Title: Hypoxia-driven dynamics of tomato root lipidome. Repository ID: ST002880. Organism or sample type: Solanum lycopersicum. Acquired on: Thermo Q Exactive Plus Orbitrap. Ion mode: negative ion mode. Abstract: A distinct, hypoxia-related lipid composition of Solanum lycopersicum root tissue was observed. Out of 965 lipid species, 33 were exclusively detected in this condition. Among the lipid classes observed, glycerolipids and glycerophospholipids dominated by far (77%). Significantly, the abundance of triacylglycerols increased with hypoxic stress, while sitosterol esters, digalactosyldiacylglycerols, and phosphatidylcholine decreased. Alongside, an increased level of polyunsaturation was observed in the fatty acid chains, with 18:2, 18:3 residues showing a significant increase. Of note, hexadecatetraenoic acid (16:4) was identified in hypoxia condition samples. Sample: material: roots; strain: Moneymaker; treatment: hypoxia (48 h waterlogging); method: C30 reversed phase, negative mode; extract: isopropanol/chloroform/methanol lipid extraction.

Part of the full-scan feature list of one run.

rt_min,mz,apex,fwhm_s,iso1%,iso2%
23.03,303.8986,1.0e5,13,-,-
23.03,335.8561,9.0e4,13,-,-
23.03,186.8873,8.5e4,15,-,-
23.03,115.9151,8.4e4,23,-,-
23.03,127.0388,8.4e4,16,-,-
23.03,152.9948,8.2e4,129,-,-
23.03,189.8883,7.5e4,27,-,-
23.03,192.8898,7.2e4,50,-,-
23.03,340.8597,7.1e4,52,-,-
23.03,242.9056,6.9e4,13,-,-
23.03,208.8482,6.4e4,10,-,-
23.03,193.0344,5.9e4,26,-,-
23.08,854.6190,2.7e5,10,75,24
23.11,800.6182,6.1e5,10,50,15
23.11,740.6417,3.6e5,10,50,18
23.11,808.6292,3.3e5,10,51,13
23.13,146.9225,3.8e5,26,-,-
23.13,127.0388,1.1e5,11,-,-
23.13,112.9977,8.3e4,31,-,-
23.16,231.9314,3.4e5,278,-,-
23.16,101.6336,9.9e4,8,-,-
23.22,112.9809,1.5e5,10,-,-
23.22,990.7547,9.9e4,11,69,-
23.22,981.7170,7.5e4,11,59,-
23.27,112.9884,1.9e5,87,-,-
23.30,112.9896,7.7e4,66,-,-
23.30,843.6361,6.4e4,8,44,-
23.32,112.9459,1.1e5,13,-,-
23.32,523.5098,9.2e4,10,36,-
23.32,193.9308,6.4e4,37,-,-
23.35,563.5048,1.3e5,10,38,-
23.35,900.7155,1.1e5,8,53,-
23.35,521.4943,7.2e4,10,-,-
23.38,138.0185,2.8e5,29,-,-
23.38,176.9124,1.9e5,6,-,-
23.38,341.8575,1.7e5,53,-,-
23.38,895.6675,1.3e5,11,67,-
23.38,826.6329,1.2e5,11,48,-
23.38,159.0395,7.0e4,15,-,-
23.38,115.9597,6.5e4,18,-,-
23.40,694.6361,4.4e5,10,46,12
23.40,585.5256,3.4e5,11,40,14
23.40,762.6235,1.0e5,8,-,-
23.40,158.9690,9.1e4,21,-,-
23.40,158.8922,7.8e4,29,-,-
23.40,712.6472,7.0e4,8,67,-
23.40,158.0813,6.9e4,518,-,-
23.40,201.9402,6.6e4,30,-,-
23.43,117.9178,4.9e5,16,-,-
23.43,258.9009,4.9e5,16,-,-
23.43,142.9279,4.7e5,19,-,-
23.43,134.8935,4.5e5,16,-,-
23.43,383.2595,4.5e5,153,27,-
23.43,423.4209,3.3e5,8,30,-
23.43,226.9782,3.1e5,18,-,-
23.43,200.8583,3.0e5,16,-,-
23.43,118.9256,2.8e5,19,-,-
23.43,130.9278,2.4e5,10,-,-
23.43,415.2242,2.1e5,243,33,-
23.43,437.2060,1.9e5,27,-,-
23.43,156.8939,1.6e5,21,-,-
23.43,551.1989,1.5e5,27,35,-
23.43,136.8905,1.3e5,18,-,-
23.43,336.8558,1.2e5,16,-,-
23.43,930.7256,1.2e5,11,70,-
23.43,158.9814,1.1e5,13,-,-
23.43,115.9237,1.1e5,15,-,-
23.43,259.9008,1.0e5,16,-,-
23.43,158.9679,9.9e4,32,-,-
23.43,115.9150,9.0e4,6,-,-
23.43,334.8549,8.9e4,18,-,-
23.43,483.1959,8.6e4,24,31,-
23.43,808.6137,8.4e4,10,61,-
23.43,206.8828,7.8e4,29,-,-
23.43,201.8585,6.7e4,18,-,-
23.43,257.9085,6.6e4,34,-,-
23.43,144.9587,6.6e4,19,-,-
23.43,583.1366,6.1e4,10,-,-
23.43,158.9898,6.1e4,119,-,-
23.43,144.9283,6.0e4,11,-,-
23.46,133.9224,6.1e5,19,10,-
23.46,601.4843,3.0e5,8,36,-
23.46,668.6204,2.2e5,8,52,-
23.46,112.9448,1.6e5,10,-,-
23.46,199.8504,1.2e5,19,-,-
23.46,333.8561,8.8e4,16,-,-
23.46,157.9000,7.8e4,18,-,-
23.46,115.8783,7.4e4,10,-,-
23.46,330.8571,6.7e4,16,-,-
23.46,251.8854,6.2e4,8,-,-
23.48,724.6468,4.3e5,9,49,11
23.48,838.6316,3.8e5,8,59,15
23.48,792.6342,9.2e4,8,53,-
23.56,996.7726,1.1e5,8,66,-
23.61,742.6574,8.2e4,8,-,-
23.61,127.0387,6.0e4,3,-,-
23.64,952.7380,1.1e5,9,55,20
23.64,898.6995,1.7e5,9,57,18
23.66,883.6674,4.0e5,12,55,19
23.66,845.6517,6.7e4,8,57,20
23.67,127.0388,7.5e4,4,-,-
23.74,974.5645,8.9e4,8,-,-
23.75,975.5632,1.5e5,10,76,25
23.75,894.6213,6.7e4,9,52,-
23.78,585.5255,1.2e5,16,52,-
23.82,637.5572,2.0e5,9,42,-
23.82,780.6344,1.8e5,8,69,-
23.85,113.9249,5.6e5,8,-,-
23.85,371.2241,1.1e5,30,-,-
23.85,158.9810,7.9e4,21,-,-
23.88,643.1792,1.6e5,19,-,-
23.88,173.9254,8.6e4,24,-,-
23.88,158.9671,8.4e4,12,-,-
23.88,692.6207,8.3e4,8,-,-
23.88,192.8898,6.2e4,19,-,-
23.91,159.9779,4.5e5,24,-,-
23.91,160.9729,4.5e5,22,-,-
23.91,142.9279,3.9e5,10,-,-
23.91,433.3689,3.0e5,24,-,-
23.91,113.0241,1.4e5,18,-,-
23.91,118.9352,1.2e5,24,-,-
23.91,158.9678,1.1e5,18,-,-
23.91,101.9227,1.0e5,24,-,-
23.91,127.0388,9.8e4,33,-,-
23.91,978.7537,9.0e4,11,66,-
23.91,190.9205,6.3e4,24,-,-
23.91,116.9235,6.0e4,19,-,-
23.93,792.6341,4.9e5,8,37,12
23.93,383.2595,4.6e5,28,30,5
23.93,117.9178,3.8e5,24,-,-
23.93,838.6240,3.6e5,8,70,23
23.93,138.0185,2.9e5,72,-,-
23.93,147.9201,2.8e5,191,-,-
23.93,583.4948,2.2e5,8,36,-
23.93,114.9886,1.8e5,26,-,-
23.93,213.9102,1.2e5,21,-,-
23.93,159.8929,1.2e5,23,-,-
23.93,102.9306,1.0e5,23,-,-
23.93,112.9976,9.6e4,19,-,-
23.93,115.9150,9.3e4,16,-,-
23.93,115.9601,6.8e4,23,-,-
23.93,159.0400,6.6e4,24,-,-
23.93,239.0672,6.2e4,33,-,-
23.96,537.4892,5.5e5,8,44,-
23.96,415.2242,2.2e5,26,28,-
23.96,597.1891,2.1e5,21,-,-
23.96,940.7020,8.9e4,8,59,-
23.96,128.9273,8.5e4,21,-,-
23.96,340.8599,8.3e4,24,-,-
23.96,206.8828,7.9e4,24,-,-
23.96,483.1959,6.3e4,21,37,-
23.96,212.8492,6.2e4,18,-,-
23.96,299.9193,6.2e4,23,-,-
23.99,112.9800,2.0e5,22,-,-
23.99,845.6519,1.5e5,10,-,-
23.99,112.9441,1.4e5,6,-,-
23.99,134.9207,1.3e5,24,-,-
23.99,156.8939,1.2e5,23,-,-
23.99,644.1810,9.0e4,19,39,-
23.99,161.8930,8.2e4,21,-,-
23.99,115.9227,7.1e4,21,-,-
23.99,699.5573,6.7e4,8,57,-
24.01,133.9224,5.3e5,21,9,-
24.01,226.9782,4.7e5,18,-,-
24.01,114.9328,4.7e5,23,-,-
24.01,189.9204,4.5e5,24,-,-
24.01,134.8935,4.1e5,19,-,-
24.01,258.9009,4.0e5,18,-,-
24.01,142.9279,3.9e5,11,-,-
24.01,145.9302,3.3e5,24,-,-
24.01,118.9256,2.7e5,24,-,-
24.01,216.8792,2.4e5,19,-,-
24.01,219.8783,2.2e5,21,-,-
24.01,131.9145,2.2e5,23,-,-
24.01,162.8925,1.9e5,23,-,-
24.01,521.4936,1.7e5,8,46,-
24.01,160.8917,1.4e5,21,-,-
24.01,353.2124,1.3e5,28,24,-
24.01,136.8905,1.2e5,21,-,-
24.01,187.8881,1.1e5,19,-,-
24.01,188.8871,1.1e5,19,-,-
24.01,101.9400,1.0e5,23,-,-
24.01,248.9605,9.3e4,18,-,-
24.01,334.8550,9.2e4,16,-,-
24.01,259.9009,9.0e4,18,-,-
24.01,176.9125,8.7e4,24,-,-
24.01,434.3724,8.7e4,25,-,-
24.01,112.9898,8.6e4,13,-,-
24.01,677.5520,7.8e4,10,63,-
24.01,333.8561,7.2e4,18,-,-
24.01,303.8988,6.4e4,16,-,-
24.01,189.8884,6.3e4,21,-,-
24.01,201.8585,6.0e4,15,-,-
24.04,118.9229,5.1e5,19,-,-
24.04,101.9324,4.1e5,21,-,-
24.04,222.8779,3.6e5,19,-,-
24.04,220.8771,2.6e5,19,-,-
24.04,130.9278,2.3e5,24,-,-
24.04,437.2060,2.1e5,19,31,-
24.04,160.9174,2.0e5,21,-,-
24.04,200.8583,2.0e5,18,-,-
24.04,341.8575,1.9e5,23,-,-
24.04,342.8552,1.7e5,24,-,-
24.04,190.8877,1.7e5,19,-,-
24.04,221.8784,1.5e5,19,-,-
24.04,218.8776,1.4e5,19,-,-
24.04,228.9056,1.3e5,24,-,-
24.04,336.8559,1.2e5,18,-,-
24.04,407.1689,1.2e5,19,19,-
24.04,115.9237,9.3e4,22,-,-
24.04,199.8505,9.3e4,19,-,-
24.04,180.9725,8.8e4,19,-,-
24.04,343.8527,8.7e4,18,-,-
24.04,210.9160,8.6e4,21,-,-
24.04,598.1916,8.3e4,21,-,-
24.04,164.8946,8.3e4,23,-,-
24.04,160.9901,8.0e4,21,-,-
24.04,193.9308,7.8e4,94,-,-
24.04,330.8573,7.1e4,18,-,-
24.04,158.8923,6.8e4,16,-,-
24.04,210.8484,6.6e4,15,-,-
24.04,583.1366,6.5e4,16,-,-
24.04,115.9155,6.4e4,13,-,-
24.04,290.8660,6.1e4,22,-,-
24.04,257.9087,6.0e4,18,-,-
24.07,551.1990,1.9e5,21,36,-
24.07,224.8800,1.7e5,19,-,-
24.07,112.9456,1.5e5,21,-,-
24.07,980.7779,1.2e5,6,-,-
24.07,186.8873,6.2e4,23,-,-
24.09,814.6340,1.8e5,8,44,-
24.09,184.8891,1.1e5,19,-,-
24.09,601.4843,9.8e4,6,-,-
24.09,423.4211,8.1e4,8,-,-
24.09,157.9000,7.8e4,21,-,-
24.12,868.6345,5.6e5,8,58,20
24.12,928.7019,4.4e5,8,52,14
24.12,708.6496,1.7e5,8,43,-
24.12,112.9805,1.7e5,17,-,-
24.12,966.7540,1.6e5,8,58,-
24.12,744.6283,7.3e4,6,39,-
24.15,679.5679,1.6e5,6,49,-
24.20,912.7154,1.0e5,7,40,-
24.25,983.7326,2.0e5,8,64,20
24.29,116.9195,1.9e5,2,-,-
24.31,840.6482,2.8e5,11,50,-
24.31,537.4892,1.0e5,12,41,-
24.31,112.9977,7.9e4,10,-,-
24.33,991.7459,1.8e5,6,59,-
24.38,726.6625,4.1e5,8,50,10
24.38,101.9324,2.4e5,23,-,-
24.38,679.5676,1.6e5,9,51,-
24.38,130.9278,1.2e5,23,-,-
24.38,113.0242,9.7e4,14,-,-
24.38,127.0388,8.4e4,11,-,-
24.38,794.6498,7.7e4,7,-,-
24.41,117.9350,6.1e5,23,-,-
24.41,117.9274,5.9e5,23,9,5
24.41,156.9801,4.3e5,24,-,-
24.41,852.6491,4.1e5,8,51,15
24.41,113.9249,3.4e5,23,-,-
24.41,114.9328,2.8e5,23,-,-
24.41,133.9224,2.7e5,23,-,-
24.41,100.9246,2.3e5,23,9,23
24.41,113.0231,2.1e5,15,-,-
24.41,145.9302,2.1e5,23,-,-
24.41,112.9884,1.8e5,26,-,-
24.41,258.9009,1.7e5,13,-,-
24.41,216.8792,1.5e5,23,-,-
24.41,162.8925,1.4e5,23,-,-
24.41,682.6361,1.3e5,8,47,-
24.41,221.8784,1.2e5,19,-,-
24.41,160.8917,1.1e5,23,-,-
24.41,101.9227,7.7e4,23,-,-
24.41,184.8891,7.0e4,23,-,-
24.41,336.8560,6.7e4,11,-,-
24.41,334.8550,6.4e4,16,-,-
24.41,161.8931,6.1e4,24,-,-
24.44,222.8779,2.7e5,21,-,-
24.44,142.9279,1.9e5,24,-,-
24.44,220.8771,1.9e5,21,-,-
24.44,219.8783,1.6e5,21,-,-
24.44,341.8575,1.5e5,26,-,-
24.44,599.5414,1.5e5,16,45,-
24.44,190.8877,1.2e5,23,-,-
24.44,131.9144,1.2e5,23,-,-
24.44,156.8939,1.2e5,21,-,-
24.44,643.1792,1.1e5,10,-,-
24.44,218.8775,1.1e5,23,-,-
24.44,224.8800,1.0e5,19,-,-
24.44,112.9976,9.5e4,8,-,-
24.44,437.4365,9.2e4,8,-,-
24.44,200.8583,8.6e4,15,-,-
24.44,173.9254,7.8e4,23,-,-
24.44,213.9103,7.0e4,23,-,-
24.44,615.5002,6.3e4,8,-,-
24.47,145.9225,4.7e5,23,11,-
24.47,916.7021,4.0e5,10,57,18
24.47,189.9205,3.0e5,24,-,-
24.47,117.9178,2.1e5,24,-,-
24.47,738.6624,1.9e5,8,42,-
24.47,643.5313,1.1e5,8,45,-
24.47,353.2125,1.1e5,26,34,-
24.47,134.9206,9.0e4,24,-,-
24.47,188.8871,7.6e4,23,-,-
24.47,118.9352,7.3e4,23,-,-
24.47,187.8881,7.3e4,23,-,-
24.47,101.9401,6.0e4,21,-,-
24.49,663.5729,6.3e5,10,47,14
24.49,117.0180,2.0e5,884,-,-
24.49,160.9174,1.1e5,23,-,-
24.49,160.9783,9.4e4,24,-,-
24.49,127.0387,8.4e4,6,-,-
24.52,383.2595,4.6e5,23,30,-
24.52,134.8935,2.9e5,21,-,-
24.52,112.9810,1.5e5,26,-,-
24.52,136.8905,9.4e4,19,-,-
24.55,415.2242,1.9e5,26,-,-
24.55,437.2060,1.3e5,21,-,-
24.55,212.8491,7.6e4,22,-,-
24.55,793.6567,7.3e4,6,-,-
24.60,112.9455,1.3e5,27,-,-
24.60,885.6833,1.0e5,13,40,-
24.63,768.6728,2.6e5,8,49,-
24.63,433.3690,2.3e5,23,33,-
24.63,597.1889,1.1e5,11,-,-
24.63,551.1990,1.1e5,11,24,-
24.63,882.6507,8.2e4,8,-,-
24.63,112.9977,8.2e4,16,-,-
24.63,836.6600,6.7e4,6,70,-
24.65,145.0495,4.0e5,11,-,-
24.65,997.7484,2.3e5,8,54,19
24.65,726.6626,2.3e5,6,59,-
24.65,226.9782,2.0e5,21,-,-
24.65,127.0388,8.5e4,20,-,-
24.65,407.1690,7.4e4,23,-,-
24.68,845.6517,1.1e5,7,65,-
24.71,897.6830,6.8e4,8,77,-
24.74,873.6742,1.7e5,16,23,-
24.76,738.6625,5.5e5,6,51,13
24.80,817.6508,6.1e4,7,64,24
24.83,116.9195,4.6e5,5,-,-
24.86,145.0495,4.3e5,14,-,-
24.88,942.7175,3.6e5,8,64,19
24.88,112.9799,2.1e5,10,-,-
24.88,886.6871,1.0e5,10,-,-
24.88,559.5100,8.4e4,7,56,-
24.91,101.9323,2.3e5,18,-,-
24.91,597.1891,2.3e5,14,38,-
24.91,551.1990,2.1e5,14,24,-
24.91,117.9178,1.9e5,19,-,-
24.91,643.1789,1.2e5,14,61,-
24.91,112.9896,9.7e4,24,-,-
24.91,160.9783,7.8e4,18,-,-
24.94,189.9205,3.0e5,21,-,-
24.94,114.9328,2.6e5,19,-,-
24.94,130.9278,1.3e5,18,-,-
24.94,159.8929,1.2e5,16,-,-
24.94,180.9724,8.9e4,16,-,-
24.94,101.9227,7.1e4,16,-,-
24.94,189.8883,6.1e4,18,-,-
24.97,118.9229,3.4e5,15,-,-
24.97,248.9604,2.7e5,10,-,-
24.97,133.9224,2.6e5,18,10,-
24.97,341.8575,2.2e5,16,-,-
24.97,216.8792,2.1e5,16,-,-
24.97,112.9809,2.1e5,10,-,-
24.97,190.8877,1.7e5,16,-,-
24.97,218.8776,1.4e5,16,-,-
24.97,407.1691,1.3e5,13,-,-
24.97,131.9144,1.3e5,19,-,-
24.97,213.9103,1.1e5,13,-,-
24.97,156.8939,1.1e5,18,-,-
24.97,112.9977,1.0e5,25,-,-
24.97,299.9192,9.3e4,13,-,-
24.97,290.8658,8.6e4,15,-,-
24.97,980.7700,8.0e4,8,73,-
24.97,157.9000,7.7e4,16,-,-
24.97,343.8525,7.2e4,16,-,-
24.97,173.9254,7.2e4,18,-,-
24.97,197.9626,7.1e4,11,-,-
24.97,176.9125,6.5e4,16,-,-
24.97,257.9086,6.0e4,13,-,-
24.99,117.9350,6.2e5,18,-,-
24.99,226.9782,5.2e5,13,5,-
24.99,145.9226,4.9e5,19,10,-
24.99,222.8779,3.6e5,16,-,-
24.99,113.9249,3.5e5,19,-,-
24.99,220.8771,2.4e5,16,-,-
24.99,100.9246,2.3e5,18,9,23
24.99,219.8783,2.1e5,16,-,-
24.99,145.9302,2.1e5,19,-,-
24.99,342.8552,2.0e5,16,-,-
24.99,113.0233,1.9e5,19,-,-
24.99,162.8925,1.8e5,16,-,-
24.99,258.9009,1.6e5,13,-,-
24.99,221.8784,1.5e5,16,-,-
24.99,160.8917,1.2e5,16,-,-
24.99,187.8881,1.2e5,16,-,-
24.99,188.8871,1.1e5,16,-,-
